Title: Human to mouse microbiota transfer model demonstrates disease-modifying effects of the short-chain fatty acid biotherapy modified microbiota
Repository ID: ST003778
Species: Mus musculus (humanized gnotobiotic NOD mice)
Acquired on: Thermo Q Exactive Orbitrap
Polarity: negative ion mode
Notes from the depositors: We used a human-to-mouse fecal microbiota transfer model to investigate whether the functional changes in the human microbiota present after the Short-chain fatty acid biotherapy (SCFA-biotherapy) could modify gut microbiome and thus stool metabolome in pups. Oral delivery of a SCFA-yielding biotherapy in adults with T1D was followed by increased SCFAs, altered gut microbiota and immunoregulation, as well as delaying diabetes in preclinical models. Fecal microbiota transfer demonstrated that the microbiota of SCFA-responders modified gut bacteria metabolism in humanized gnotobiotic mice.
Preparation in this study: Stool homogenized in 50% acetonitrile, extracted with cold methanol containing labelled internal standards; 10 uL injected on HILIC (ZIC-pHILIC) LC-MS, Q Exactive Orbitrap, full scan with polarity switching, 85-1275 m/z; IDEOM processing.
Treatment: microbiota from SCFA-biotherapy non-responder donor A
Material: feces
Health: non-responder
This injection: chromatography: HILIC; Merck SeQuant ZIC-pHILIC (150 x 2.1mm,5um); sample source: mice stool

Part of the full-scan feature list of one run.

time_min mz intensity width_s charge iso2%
9.55 306.1192 2.6e5 12 - -
9.55 110.0246 2.5e5 12 - -
9.55 187.0967 2.4e5 6 - -
9.57 203.1037 1.3e6 30 - -
9.57 432.1501 2.5e5 16 - -
9.58 173.0647 7.4e5 34 - -
9.58 356.1475 5.6e5 25 - -
9.58 112.0516 2.9e5 19 - -
9.58 479.2865 2.7e5 7 - -
9.58 331.1625 2.7e5 49 - -
9.58 283.1165 2.3e5 6 - -
9.60 133.0506 1.6e6 34 - -
9.60 307.1297 1.1e6 18 1 -
9.60 302.0878 8.1e5 27 - -
9.60 278.0696 7.4e5 35 - -
9.60 201.0514 7.2e5 46 - -
9.60 246.0611 4.4e5 18 - -
9.60 296.1135 3.0e5 30 - -
9.60 356.0987 2.7e5 62 - -
9.60 400.1244 2.6e5 11 - -
9.61 209.0544 1.7e6 13 - -
9.61 175.0247 1.5e6 16 - -
9.61 214.0357 5.1e5 29 - -
9.61 233.0125 4.5e5 10 - -
9.61 306.0981 4.2e5 33 - -
9.61 345.1317 3.2e5 12 - -
9.61 539.1391 2.4e5 13 - -
9.63 141.0556 6.7e5 65 - -
9.63 383.1569 3.6e5 23 - -
9.63 236.0676 3.4e5 26 - -
9.64 142.0872 8.6e5 16 - -
9.64 198.0881 7.6e5 36 - -
9.64 329.1035 4.4e5 15 - -
9.64 358.1976 4.2e5 16 - -
9.64 110.9578 3.0e5 13 - -
9.64 268.0586 2.8e5 11 - -
9.66 204.0875 2.5e6 47 1 -
9.66 357.2505 9.1e5 40 1 -
9.66 193.0720 4.8e5 25 - -
9.66 262.1294 3.7e5 28 - -
9.66 308.1614 3.2e5 14 - -
9.66 392.0983 2.8e5 21 - -
9.66 343.1316 2.7e5 6 - -
9.66 237.0416 2.7e5 21 - -
9.66 398.0743 2.5e5 14 - -
9.67 211.0280 1.3e6 18 - -
9.67 236.0562 1.1e6 20 - -
9.67 206.0127 4.9e5 19 - -
9.67 325.1402 3.8e5 49 - -
9.67 278.0967 3.6e5 13 - -
9.67 191.0197 3.3e5 15 - -
9.69 191.0018 1.6e6 15 - -
9.69 231.1237 9.8e5 17 - -
9.69 176.0563 8.2e5 37 - -
9.69 216.0598 8.0e5 23 - -
9.69 230.0755 3.5e5 25 - -
9.69 368.1464 3.2e5 8 - -
9.69 397.1613 3.0e5 9 - -
9.69 300.0724 3.0e5 25 - -
9.69 204.0304 2.8e5 12 - -
9.69 262.0388 2.6e5 35 - -
9.70 537.1245 3.1e5 15 - -
9.70 372.1884 2.6e5 14 - -
9.70 376.1232 2.5e5 18 - -
9.70 380.0986 2.5e5 12 - -
9.72 342.1672 7.7e5 42 - -
9.72 449.1308 7.6e5 33 - -
9.72 317.1026 5.6e5 15 - -
9.72 176.9861 4.7e5 12 - -
9.72 206.9765 4.2e5 8 - -
9.72 271.1304 3.7e5 40 - -
9.72 234.0882 3.2e5 29 - -
9.72 339.1200 2.9e5 11 - -
9.72 155.0543 2.5e5 12 - -
9.73 245.0934 1.7e6 15 - -
9.73 291.1089 7.1e5 20 - -
9.73 186.0407 3.4e5 48 - -
9.73 487.3046 2.9e5 9 - -
9.73 465.1504 2.5e5 5 - -
9.75 375.1189 5.0e5 12 - -
9.76 154.0510 2.3e6 20 - -
9.76 143.0348 1.3e6 35 - -
9.76 147.0572 5.8e5 44 - -
9.76 256.1187 3.5e5 19 - -
9.76 382.1142 2.9e5 41 - -
9.76 255.0868 2.4e5 9 - -
9.78 254.1028 1.1e6 15 - -
9.78 220.0640 4.3e5 29 - -
9.78 477.1290 3.1e5 11 - -
9.78 344.1344 3.1e5 8 - -
9.78 206.9811 3.0e5 8 - -
9.79 200.0563 2.5e6 44 - -
9.79 253.0830 9.5e5 23 - -
9.79 431.0963 3.5e5 14 - -
9.79 355.1031 2.7e5 5 - -
9.79 99.0450 2.3e5 17 - -
9.81 334.1143 6.6e5 19 - -
9.81 397.1267 4.9e5 31 - -
9.81 365.1345 3.0e5 17 - -
9.81 342.0804 2.7e5 25 - -
9.82 258.0515 1.4e6 19 - -
9.82 193.0175 8.1e5 34 - -
9.82 190.0720 7.0e5 49 - -
9.82 265.0819 5.3e5 14 - -
9.82 216.0336 3.5e5 20 - -
9.82 271.0457 3.4e5 23 - -
9.82 363.1191 3.3e5 22 - -
9.82 85.0293 2.7e5 85 - -
9.84 278.1246 9.7e5 19 - -
9.84 451.0658 7.6e5 19 - -
9.84 170.0458 5.5e5 32 - -
9.84 181.0176 4.4e5 16 - -
9.84 156.0777 3.6e5 17 - -
9.84 151.0745 3.3e5 10 - -
9.84 194.0454 3.2e5 27 - -
9.84 201.0599 2.8e5 10 - -
9.84 149.0454 2.8e5 17 - -
9.85 303.1566 1.2e6 16 1 -
9.85 349.1133 5.3e5 17 - -
9.85 306.0578 5.2e5 12 - -
9.85 196.0003 4.5e5 23 - -
9.85 381.1657 3.2e5 30 - -
9.85 327.0441 3.1e5 14 - -
9.85 278.0963 3.1e5 5 - -
9.85 326.0877 3.0e5 15 - -
9.85 111.0450 2.6e5 62 - -
9.85 130.0508 2.5e5 26 - -
9.87 251.1029 7.4e5 21 - -
9.87 297.0610 2.7e5 15 - -
9.88 220.0824 1.1e6 40 - -
9.88 301.0353 7.6e5 25 - -
9.88 321.0822 5.0e5 51 - -
9.88 290.1245 4.7e5 68 - -
9.88 282.0289 4.0e5 18 - -
9.88 324.0226 4.0e5 14 - -
9.88 314.1551 2.3e5 7 - -
9.90 412.1236 6.1e5 30 - -
9.90 265.0445 5.3e5 14 - -
9.90 261.1344 4.5e5 38 - -
9.90 279.0387 4.0e5 12 - -
9.90 327.1199 3.2e5 21 - -
9.92 174.0987 2.2e6 15 - -
9.92 165.0227 2.2e6 34 - -
9.92 243.0619 2.1e6 14 - -
9.92 285.1091 1.8e6 45 - -
9.92 292.1040 1.0e6 48 - -
9.92 259.1184 9.8e5 14 - -
9.92 193.0503 9.0e5 23 - -
9.92 284.1132 7.5e5 34 - -
9.92 129.0192 5.9e5 17 - -
9.92 342.1184 5.7e5 165 - -
9.92 237.0877 4.9e5 19 - -
9.92 196.9926 4.8e5 11 - -
9.92 287.1499 3.2e5 31 - -
9.92 122.0612 2.3e5 27 - -
9.93 408.1152 1.4e6 18 1 -
9.93 336.1084 8.1e5 34 - -
9.93 184.0726 6.0e5 42 - -
9.93 147.0450 5.4e5 15 - -
9.93 388.1129 3.8e5 18 - -
9.93 273.0815 3.7e5 41 - -
9.93 421.2451 3.3e5 35 - -
9.93 324.0805 3.1e5 23 - -
9.93 415.1232 2.7e5 29 - -
9.93 137.0243 2.3e5 6 - -
9.95 362.1171 1.0e6 20 - -
9.95 218.1029 7.2e5 54 - -
9.95 215.1036 4.0e5 25 - -
9.95 569.1121 2.5e5 5 - -
9.95 357.0818 2.5e5 36 - -
9.96 167.0349 9.4e5 18 - -
9.96 270.0613 3.7e5 29 - -
9.96 193.5521 3.7e5 9 - -
9.96 366.1186 2.9e5 31 - -
9.96 360.1283 2.8e5 36 - -
9.96 347.0967 2.7e5 9 - -
9.96 228.0511 2.4e5 17 - -
9.98 147.0298 1.4e6 15 - -
9.98 158.0457 8.8e5 32 - -
9.98 263.0228 6.2e5 15 - -
9.98 207.0297 6.0e5 7 - -
9.98 514.3253 4.4e5 114 - -
9.98 421.1613 3.7e5 13 - -
9.98 412.1713 2.9e5 10 - -
9.98 493.1111 2.7e5 8 - -
9.98 171.0410 2.5e5 8 - -
9.98 739.4955 2.4e5 22 - -
9.99 387.1082 1.4e6 20 - -
9.99 379.1500 7.7e5 19 - -
9.99 171.0297 6.3e5 20 - -
9.99 386.1446 2.6e5 8 - -
9.99 249.0072 2.5e5 21 - -
10.01 275.1014 1.5e6 17 - -
10.01 265.1192 1.3e6 12 - -
10.01 276.1084 5.3e5 59 - -
10.01 373.1127 3.5e5 73 - -
10.01 461.1226 2.9e5 5 - -
10.01 353.1350 2.7e5 7 - -
10.01 334.0601 2.5e5 21 - -
10.02 323.0773 1.8e6 29 - -
